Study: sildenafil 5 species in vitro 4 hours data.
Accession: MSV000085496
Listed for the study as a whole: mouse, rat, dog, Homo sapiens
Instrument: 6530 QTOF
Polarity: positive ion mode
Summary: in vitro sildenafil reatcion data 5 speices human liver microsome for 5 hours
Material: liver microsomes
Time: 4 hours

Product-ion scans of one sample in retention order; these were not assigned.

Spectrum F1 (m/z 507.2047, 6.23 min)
peak_mz,height
136.0600,81
280.0989,64
281.1049,44
282.1059,57
310.1463,50
327.1443,75
328.1482,100
391.1183,47
420.1475,97
422.1269,44

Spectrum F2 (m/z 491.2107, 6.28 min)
peak_mz,height
100.0981,30
101.1077,26
167.1136,14
281.1001,36
309.1358,18
364.4358,100
364.6508,31
364.6901,14
377.1303,20
473.1955,32

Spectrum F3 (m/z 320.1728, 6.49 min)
peak_mz,height
152.9062,20
152.9462,21
159.8960,28
184.9090,41
192.8618,29
200.9078,21
202.9091,100
214.8558,60
220.9207,96
232.8695,45

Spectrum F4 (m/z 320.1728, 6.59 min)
peak_mz,height
100.0516,18
128.8687,24
161.8856,19
172.0894,13
183.9035,13
184.8911,25
197.8490,20
202.9099,100
215.8547,20
220.9128,12

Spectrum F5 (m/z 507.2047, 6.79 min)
peak_mz,height
136.0610,100
162.0613,27
281.1058,26
303.0477,14
309.1361,18
310.1381,26
325.1280,17
328.1538,13
370.8596,23
375.1061,21

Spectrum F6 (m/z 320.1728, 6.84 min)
peak_mz,height
101.8563,10
103.9596,20
122.9416,22
150.9303,8
169.0410,27
183.9111,14
202.9040,100
209.9557,9
210.8718,23
256.8270,11

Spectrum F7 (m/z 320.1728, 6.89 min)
peak_mz,height
114.9655,28
130.9818,32
133.0625,31
140.9552,56
152.9671,27
183.9136,16
184.9059,31
186.9172,25
202.9028,100
220.9124,31

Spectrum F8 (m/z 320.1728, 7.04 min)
peak_mz,height
112.1099,25
118.0791,8
120.9696,21
122.9757,7
171.0902,10
184.8962,19
185.2372,16
198.9287,32
202.9091,100
220.9160,11

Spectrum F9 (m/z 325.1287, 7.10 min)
peak_mz,height
150.0535,15
153.0238,24
160.9113,24
179.0870,18
194.8894,9
202.9103,100
204.9074,23
220.9203,39
264.8769,10
281.3066,11

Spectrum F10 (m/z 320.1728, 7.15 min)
peak_mz,height
100.0496,32
105.0633,8
120.9562,14
135.0590,19
158.9135,12
171.0654,21
182.8798,7
184.8995,9
198.9381,9
202.9126,100

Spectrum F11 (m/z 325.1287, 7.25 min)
peak_mz,height
106.1190,7
137.9760,7
167.0835,16
184.8979,22
194.8800,8
202.9093,100
205.1258,9
220.9214,15
233.8949,14
318.7974,14

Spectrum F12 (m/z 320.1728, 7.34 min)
peak_mz,height
125.0577,92
128.9447,60
142.9073,48
145.0185,26
168.9040,24
186.9148,34
202.9084,100
212.1488,23
212.8366,28
242.8946,23

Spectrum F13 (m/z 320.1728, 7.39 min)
peak_mz,height
111.0768,30
120.9582,12
123.0496,21
157.9659,13
168.9060,37
184.8920,14
184.9268,17
198.9291,19
202.9091,100
220.9248,31

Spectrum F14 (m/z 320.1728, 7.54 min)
peak_mz,height
100.0485,17
122.9521,23
127.8766,12
138.8756,15
140.9540,22
159.8998,32
186.9158,28
202.9082,100
207.9036,19
220.9269,12

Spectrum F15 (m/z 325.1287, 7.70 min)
peak_mz,height
118.9179,27
133.0872,10
137.8724,16
140.9161,7
184.8952,15
200.9205,56
202.9081,100
220.9142,33
222.9079,6
246.8669,11

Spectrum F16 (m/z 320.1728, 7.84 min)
peak_mz,height
100.0463,28
112.1142,20
118.0813,36
119.0797,25
125.0618,37
159.9060,19
184.8955,32
202.9078,100
220.9287,11
244.8739,43

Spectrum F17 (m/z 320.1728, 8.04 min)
peak_mz,height
107.0752,9
121.8932,15
159.9083,8
161.8842,9
184.8971,15
189.9201,9
202.9099,100
202.9637,8
242.8126,10
250.0890,9

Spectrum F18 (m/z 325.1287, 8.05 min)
peak_mz,height
116.0191,12
122.9396,12
126.8703,44
133.0238,36
150.9332,23
186.9081,40
197.8546,54
202.9034,100
220.9200,73
267.8361,14

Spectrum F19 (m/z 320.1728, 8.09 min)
peak_mz,height
107.0521,13
108.0407,17
125.0593,23
140.9016,20
158.9316,14
186.9351,12
194.8770,14
202.9092,100
220.9302,12
256.8308,23

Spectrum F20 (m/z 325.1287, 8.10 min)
peak_mz,height
111.0122,32
118.0871,64
118.9151,18
164.9770,24
180.8992,22
183.8997,27
184.8926,39
192.9323,20
202.9102,100
214.8486,26

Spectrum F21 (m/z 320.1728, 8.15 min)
peak_mz,height
100.0461,22
143.0378,22
149.0506,13
150.9421,25
171.8611,49
177.0564,39
200.9242,46
202.9064,100
203.0092,14
220.9077,47

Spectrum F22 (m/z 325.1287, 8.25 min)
peak_mz,height
110.0036,33
140.9596,21
148.9140,32
178.8716,15
185.9050,35
194.8724,16
202.9088,100
204.9096,13
220.9226,20
228.9135,21

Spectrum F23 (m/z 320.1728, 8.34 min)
peak_mz,height
100.0467,12
128.9451,31
145.0046,19
168.9013,16
180.9154,9
182.9165,20
202.9100,100
218.9022,8
221.9308,18
244.8908,11

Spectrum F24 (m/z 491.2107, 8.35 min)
peak_mz,height
100.0161,45
100.0980,100
220.9144,21
240.0684,21
281.0951,26
283.1187,55
284.1344,21
309.1352,34
312.1617,25
366.1979,43

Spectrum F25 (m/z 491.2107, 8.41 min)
peak_mz,height
100.0967,44
106.0344,35
127.0382,31
162.0664,28
202.0646,27
281.1141,100
282.1043,79
284.1264,29
297.0951,46
309.1283,66

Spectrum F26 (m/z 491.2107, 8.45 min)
peak_mz,height
100.1027,20
123.0713,28
149.0499,13
281.1024,100
297.9776,11
311.1372,25
327.1341,10
377.1338,16
401.8176,25
473.1767,34

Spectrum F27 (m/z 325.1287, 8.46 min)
peak_mz,height
159.8998,22
168.9047,56
170.8584,19
176.8862,23
184.9212,12
202.9070,95
207.8856,14
220.9210,100
222.9272,12
237.0921,14

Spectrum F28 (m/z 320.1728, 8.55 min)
peak_mz,height
100.0513,100
108.0885,20
142.9510,23
152.9067,56
158.9188,39
160.9663,41
178.0797,30
184.9066,25
202.9097,44
220.9280,29

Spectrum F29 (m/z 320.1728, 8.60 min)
peak_mz,height
100.0488,39
113.0255,52
118.1014,13
140.9143,20
152.8990,19
184.9052,36
202.9042,100
202.9979,11
220.9138,24
256.8305,54

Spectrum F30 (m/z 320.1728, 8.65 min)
peak_mz,height
129.8772,5
140.9509,6
144.9128,25
145.0276,8
154.9018,14
159.9004,11
186.9138,43
196.8717,16
202.9118,100
244.8929,12

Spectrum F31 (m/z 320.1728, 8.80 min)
peak_mz,height
100.0523,25
115.0887,51
118.0863,29
125.0227,25
140.9428,25
184.8928,100
184.9299,24
202.9060,88
220.9163,35
272.8408,95

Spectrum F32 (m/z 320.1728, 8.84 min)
peak_mz,height
100.0481,100
103.9546,12
109.0998,32
115.0539,9
122.9449,22
154.9082,15
184.8992,17
202.9133,23
232.8750,11
284.8293,12

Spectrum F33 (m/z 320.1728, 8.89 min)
peak_mz,height
116.9974,23
129.0644,30
131.0042,23
133.0967,54
142.9204,20
193.8643,52
200.9163,39
202.9072,100
227.8753,32
260.8919,34

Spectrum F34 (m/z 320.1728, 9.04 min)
peak_mz,height
100.0471,100
102.8944,26
104.9750,11
109.0638,12
125.0642,25
126.0637,51
178.9219,14
186.9611,20
202.9098,11
244.8715,14

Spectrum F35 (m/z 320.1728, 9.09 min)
peak_mz,height
100.0503,36
103.9403,22
125.0596,17
134.8878,46
152.8978,17
152.9606,36
162.9064,24
184.8953,40
202.9097,100
209.8649,41

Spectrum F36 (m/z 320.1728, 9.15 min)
peak_mz,height
100.0480,67
140.9712,16
145.1003,30
155.0637,11
159.9047,47
184.8932,14
202.9092,100
215.8571,22
242.9280,11
313.7232,9

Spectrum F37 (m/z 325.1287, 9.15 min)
peak_mz,height
116.9873,28
123.0121,45
149.0551,31
159.0580,100
174.9232,34
188.9214,54
202.9171,31
220.9108,50
222.9080,39
231.8506,57

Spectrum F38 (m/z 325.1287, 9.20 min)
peak_mz,height
118.9247,23
124.9338,10
134.9224,11
137.0546,9
162.9151,27
184.8920,47
202.9129,100
220.9285,60
244.8839,16
248.9152,24

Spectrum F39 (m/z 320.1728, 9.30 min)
peak_mz,height
100.0458,100
110.9743,13
125.9198,29
136.9274,17
155.0898,10
167.9285,44
168.8946,5
198.8790,11
202.9115,31
202.9791,5

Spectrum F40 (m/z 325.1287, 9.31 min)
peak_mz,height
105.0734,22
122.9416,44
144.0801,30
150.9152,13
183.0812,18
186.9145,49
194.8747,93
202.9082,22
209.8898,24
220.9215,100

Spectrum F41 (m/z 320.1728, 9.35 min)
peak_mz,height
100.0482,100
123.0854,10
129.8894,5
144.9174,18
153.1908,6
159.8971,31
220.9186,43
228.0389,15
242.2117,6
284.8012,19

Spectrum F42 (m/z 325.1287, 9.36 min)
peak_mz,height
105.9611,40
131.9517,34
132.9056,28
132.9849,22
160.8966,19
193.9969,41
202.9023,100
220.9226,12
222.9250,16
307.6767,11

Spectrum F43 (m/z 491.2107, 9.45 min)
peak_mz,height
100.0983,100
129.1037,15
130.0794,17
182.8920,44
274.7990,30
280.9732,27
283.1652,48
299.1262,24
396.7951,49
438.7413,18

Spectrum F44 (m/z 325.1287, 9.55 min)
peak_mz,height
122.9656,24
154.9807,25
161.0960,12
178.0712,17
184.9094,13
202.9093,100
206.8937,53
212.9098,20
220.9135,50
288.8928,50

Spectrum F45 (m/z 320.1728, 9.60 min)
peak_mz,height
100.0488,100
112.1098,38
125.0571,45
137.0217,73
157.0987,34
171.0648,56
182.9251,29
202.9122,68
214.8618,28
220.9260,58

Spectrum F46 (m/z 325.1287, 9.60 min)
peak_mz,height
100.9320,6
129.0728,9
156.8636,14
176.0333,10
176.8905,8
177.9454,15
194.2169,5
202.9119,100
204.9105,16
220.8589,5

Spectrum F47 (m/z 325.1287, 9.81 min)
peak_mz,height
109.0636,100
147.1161,37
161.0323,42
172.8609,54
202.9074,94
222.9123,39
239.0470,32
246.8640,36
247.2595,29
264.8882,33

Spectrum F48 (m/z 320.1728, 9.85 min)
peak_mz,height
100.0426,38
140.9573,55
159.8881,38
160.9110,54
172.9309,15
184.8985,30
202.9153,100
220.9191,39
238.9775,28
276.8300,18

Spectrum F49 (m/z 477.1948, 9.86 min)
peak_mz,height
137.0619,35
152.0804,100
269.1105,50
284.0758,48
285.7829,52
297.1390,58
298.1456,97
299.1344,42
317.0587,41
390.1183,60

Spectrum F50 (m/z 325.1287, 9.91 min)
peak_mz,height
111.0051,35
113.9679,6
124.0716,11
132.8999,15
185.9303,7
202.9120,100
210.8710,10
218.9387,9
220.9187,32
223.1814,6

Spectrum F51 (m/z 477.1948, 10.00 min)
peak_mz,height
100.0963,100
130.0403,16
218.8452,21
269.1110,49
283.1062,16
297.1350,53
298.1477,61
299.1474,23
300.8870,33
391.1263,31

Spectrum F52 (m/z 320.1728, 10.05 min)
peak_mz,height
100.0456,100
100.0720,25
101.0540,15
113.9665,11
158.9854,12
200.8814,41
202.9119,49
220.9216,29
223.9320,34
230.8644,13

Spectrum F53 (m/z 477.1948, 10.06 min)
peak_mz,height
100.0983,36
148.0842,22
269.1130,40
285.0949,57
297.1252,42
298.1395,100
299.1389,60
349.0573,22
390.1323,29
392.1293,35

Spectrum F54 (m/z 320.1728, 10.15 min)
peak_mz,height
100.0502,32
117.0711,100
118.9148,28
133.0686,43
166.1072,30
168.8933,50
183.9046,98
184.8947,48
202.9130,38
256.7526,48

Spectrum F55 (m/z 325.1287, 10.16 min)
peak_mz,height
103.9575,39
106.9455,25
136.9298,43
153.0699,17
154.9021,48
154.9362,22
161.9697,22
179.0874,16
202.9046,100
237.1154,37

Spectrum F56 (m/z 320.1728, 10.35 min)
peak_mz,height
100.0462,57
107.0704,85
125.0599,73
159.8957,81
172.9355,25
184.8964,60
184.9770,27
202.9075,100
220.8531,45
220.9253,33

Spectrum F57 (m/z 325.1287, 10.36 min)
peak_mz,height
128.8727,12
129.1047,19
139.9592,38
140.9563,11
169.9082,17
176.8855,14
202.9110,100
204.8981,32
220.9147,29
262.8790,12

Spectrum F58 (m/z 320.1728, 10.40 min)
peak_mz,height
100.0496,100
101.0445,31
114.8781,10
118.0848,18
130.9513,17
150.9086,32
157.9249,15
184.9070,24
202.9117,47
220.9256,23

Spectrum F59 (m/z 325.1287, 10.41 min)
peak_mz,height
134.9581,39
135.0403,15
145.1033,11
150.9178,16
178.9258,21
182.9201,81
202.9031,100
204.9183,31
220.9125,73
227.8602,15

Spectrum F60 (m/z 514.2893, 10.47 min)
peak_mz,height
117.0531,75
120.0899,25
129.1010,100
152.0883,39
181.1051,35
266.8693,19
277.1047,20
362.3799,30
365.2355,23
437.2259,29

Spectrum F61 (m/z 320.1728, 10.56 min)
peak_mz,height
100.0490,100
100.9248,26
101.0409,13
116.9772,7
122.9088,18
122.9438,18
125.0675,26
144.9320,9
202.9090,60
220.8875,19

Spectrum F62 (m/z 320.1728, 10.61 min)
peak_mz,height
100.0462,100
120.9218,12
125.0576,16
133.0844,15
135.0434,13
184.8987,12
202.9135,19
216.8396,7
231.8566,11
276.0505,12

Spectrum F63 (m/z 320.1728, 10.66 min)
peak_mz,height
100.0529,100
100.0981,8
111.9581,71
114.0408,20
132.9706,17
159.8946,19
184.9039,56
198.9324,20
202.9102,60
211.1139,23

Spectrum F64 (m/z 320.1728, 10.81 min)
peak_mz,height
100.0511,100
105.0009,23
106.9496,30
112.8960,33
154.8988,21
158.8706,20
158.9769,34
171.0663,21
174.8657,26
202.9056,66

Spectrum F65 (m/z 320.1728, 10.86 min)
peak_mz,height
100.0486,100
106.9543,11
117.9234,19
121.9551,40
151.1674,12
160.9583,16
215.8724,18
234.8417,11
240.8270,71
306.1056,12

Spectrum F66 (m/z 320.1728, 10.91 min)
peak_mz,height
100.0500,96
101.0501,93
114.9635,36
128.9270,26
134.8934,54
152.9650,76
176.0703,26
202.9114,51
205.0665,100
212.9042,19

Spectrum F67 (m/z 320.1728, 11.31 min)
peak_mz,height
100.0500,57
100.1169,8
112.1063,14
125.0631,10
145.9426,8
158.9957,55
184.8835,21
202.9115,100
217.1167,21
220.9206,28

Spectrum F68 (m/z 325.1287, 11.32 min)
peak_mz,height
110.9715,28
113.9743,10
128.8681,13
188.9326,17
192.8840,16
202.9059,100
220.8718,13
220.9190,16
222.8746,12
289.2463,6

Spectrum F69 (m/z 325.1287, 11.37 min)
peak_mz,height
111.0425,26
152.8971,10
178.9433,12
180.8655,32
184.8913,29
202.9079,100
204.9348,17
214.8509,9
220.9175,26
220.9815,13

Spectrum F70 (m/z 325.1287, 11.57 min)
peak_mz,height
101.0611,24
109.0607,37
113.9770,31
140.9374,24
165.8643,26
179.9006,24
184.0862,33
184.8913,18
188.1108,22
202.9059,100

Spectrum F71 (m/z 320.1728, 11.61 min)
peak_mz,height
100.0481,100
118.0817,31
122.9545,51
125.0592,80
132.9132,39
144.9907,35
160.9565,56
184.8994,38
202.9081,72
256.8242,44

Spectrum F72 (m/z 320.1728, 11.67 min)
peak_mz,height
100.0466,100
100.1098,5
101.0447,12
122.0249,5
130.9905,4
142.9576,13
186.2237,5
188.8985,24
228.8944,7
257.0381,13

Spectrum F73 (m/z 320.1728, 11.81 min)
peak_mz,height
100.0450,82
103.0219,51
103.0454,20
129.1390,51
137.9172,16
156.8904,24
180.9195,19
194.8751,20
202.9051,100
220.9171,60

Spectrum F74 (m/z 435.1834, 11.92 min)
peak_mz,height
239.0943,6
254.0802,13
255.1175,15
256.0962,7
282.1140,10
283.1203,100
284.1269,29
299.1151,6
311.1498,12
331.0844,10

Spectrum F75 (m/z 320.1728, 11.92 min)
peak_mz,height
100.0479,100
102.0583,29
106.0754,17
122.9343,36
122.9612,18
140.9114,16
140.9561,23
196.8639,17
198.8851,17
220.9065,28

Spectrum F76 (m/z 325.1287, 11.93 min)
peak_mz,height
122.9639,57
145.0639,36
146.9670,18
164.8734,20
176.8799,55
202.9091,100
222.9084,21
230.8787,39
232.8545,19
262.8697,18

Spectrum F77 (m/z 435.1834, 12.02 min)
peak_mz,height
136.0461,11
180.0615,7
222.0824,7
255.1099,7
256.1322,8
283.1183,100
284.1271,26
311.1544,16
312.1548,9
331.0956,8

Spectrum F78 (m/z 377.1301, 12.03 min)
peak_mz,height
136.0481,73
213.0840,32
214.0774,42
255.0910,58
256.0863,38
268.0952,33
284.1266,100
312.1646,35
313.1586,32
324.0839,31

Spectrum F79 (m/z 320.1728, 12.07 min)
peak_mz,height
100.0477,64
101.0642,11
101.0938,7
113.0679,18
177.0844,12
184.9121,29
188.9171,9
198.8847,11
202.9126,100
220.9122,41

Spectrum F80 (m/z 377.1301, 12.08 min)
peak_mz,height
137.0513,31
213.0759,32
227.1008,53
242.0820,33
255.1040,56
256.0958,71
269.1049,57
283.1150,48
284.1263,100
312.1646,48

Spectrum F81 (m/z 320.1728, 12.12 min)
peak_mz,height
100.0438,40
101.0459,100
189.8804,32
196.8690,52
202.9128,78
202.9839,10
220.9186,12
235.2898,19
258.0609,14
264.1435,12

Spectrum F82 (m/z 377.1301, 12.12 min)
peak_mz,height
136.0502,47
166.0978,17
241.0916,21
255.1266,46
256.0988,53
257.1005,27
283.1176,50
284.1283,100
312.1555,30
313.1594,19

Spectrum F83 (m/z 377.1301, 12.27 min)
peak_mz,height
136.0508,23
241.0694,10
241.1042,9
255.1177,28
256.1014,23
283.1211,41
284.1282,100
285.1306,22
312.1562,20
331.0880,12

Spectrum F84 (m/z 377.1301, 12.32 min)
peak_mz,height
136.0511,40
166.0964,16
241.0981,16
255.1201,41
256.1023,36
269.1076,20
283.1205,40
284.1276,100
285.1326,18
312.1606,31

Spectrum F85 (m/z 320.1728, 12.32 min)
peak_mz,height
100.0488,100
100.1070,7
101.0283,7
101.0645,30
110.9938,41
184.8938,10
202.9047,60
203.0795,8
224.0460,7
227.7445,9

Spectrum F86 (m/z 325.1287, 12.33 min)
peak_mz,height
100.0454,25
107.0852,50
110.9776,67
130.9533,26
146.8962,50
184.9224,37
202.9072,100
220.9224,35
267.1256,37
323.0943,42

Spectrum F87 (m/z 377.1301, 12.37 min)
peak_mz,height
136.0512,21
166.0972,13
227.0961,17
255.1096,34
256.1070,24
269.1106,14
283.1195,29
284.1275,100
285.1303,30
312.1609,21

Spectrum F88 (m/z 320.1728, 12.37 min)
peak_mz,height
100.0468,100
108.0544,21
118.9190,15
154.9816,21
165.0308,13
186.9094,25
188.9077,10
198.8800,15
202.9084,53
214.8493,16

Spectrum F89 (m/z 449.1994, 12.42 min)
peak_mz,height
254.0821,15
255.1216,12
283.1204,100
284.1231,30
285.1321,7
299.1176,15
311.1532,15
312.1594,23
313.1656,8
331.0858,9

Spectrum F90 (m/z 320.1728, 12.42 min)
peak_mz,height
100.0478,100
101.0550,16
128.0712,16
128.0946,13
128.8679,33
128.8916,22
132.9793,11
186.9097,53
255.3141,9
309.0734,19

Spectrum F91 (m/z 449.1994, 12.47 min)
peak_mz,height
254.0823,13
255.1206,12
256.1104,6
283.1205,100
284.1246,30
285.1331,6
299.1156,11
311.1532,16
312.1571,16
331.0870,6

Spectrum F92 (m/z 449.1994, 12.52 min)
peak_mz,height
254.0821,17
255.1233,14
282.1144,7
283.1212,100
284.1241,33
285.1338,8
299.1153,16
311.1494,19
312.1575,16
313.1643,8

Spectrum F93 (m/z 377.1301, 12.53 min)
peak_mz,height
136.0518,36
166.0976,23
227.0949,26
255.1166,42
256.0982,36
269.1053,16
283.1225,27
284.1274,100
285.1323,19
312.1609,23

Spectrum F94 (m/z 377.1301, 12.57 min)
peak_mz,height
136.0524,27
166.0965,15
227.0967,16
255.1121,31
256.1051,28
269.1041,15
283.1213,47
284.1282,100
285.1344,17
312.1600,31

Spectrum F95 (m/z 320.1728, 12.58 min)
peak_mz,height
100.0467,65
101.0562,45
109.1047,18
177.0956,8
198.9394,31
202.9054,100
220.9168,9
259.2762,4
298.7971,4
307.1271,4

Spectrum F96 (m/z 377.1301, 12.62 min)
peak_mz,height
136.0524,29
166.0973,16
255.1231,43
256.1043,25
269.1032,14
283.1201,37
284.1269,100
285.1312,15
312.1588,24
331.0909,15

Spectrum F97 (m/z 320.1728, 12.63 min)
peak_mz,height
100.0493,38
116.0530,28
152.0657,30
162.9198,18
169.0580,20
177.0069,18
184.9016,21
198.9256,57
202.9052,100
220.9046,15

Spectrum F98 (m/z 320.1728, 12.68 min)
peak_mz,height
100.0475,100
101.0624,25
104.9736,52
131.1208,14
152.9758,44
202.9101,92
202.9897,13
203.0612,12
212.9691,22
220.9426,15

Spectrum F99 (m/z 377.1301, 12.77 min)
peak_mz,height
136.0512,60
166.0978,39
169.0772,17
241.0677,17
255.1001,38
256.0956,28
283.1175,31
284.1245,100
285.1392,23
312.1618,42

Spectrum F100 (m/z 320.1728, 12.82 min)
peak_mz,height
100.0476,100
112.1099,24
134.8938,19
140.9139,25
145.0969,34
154.9700,23
172.8594,25
184.8877,28
194.0977,20
202.9014,45
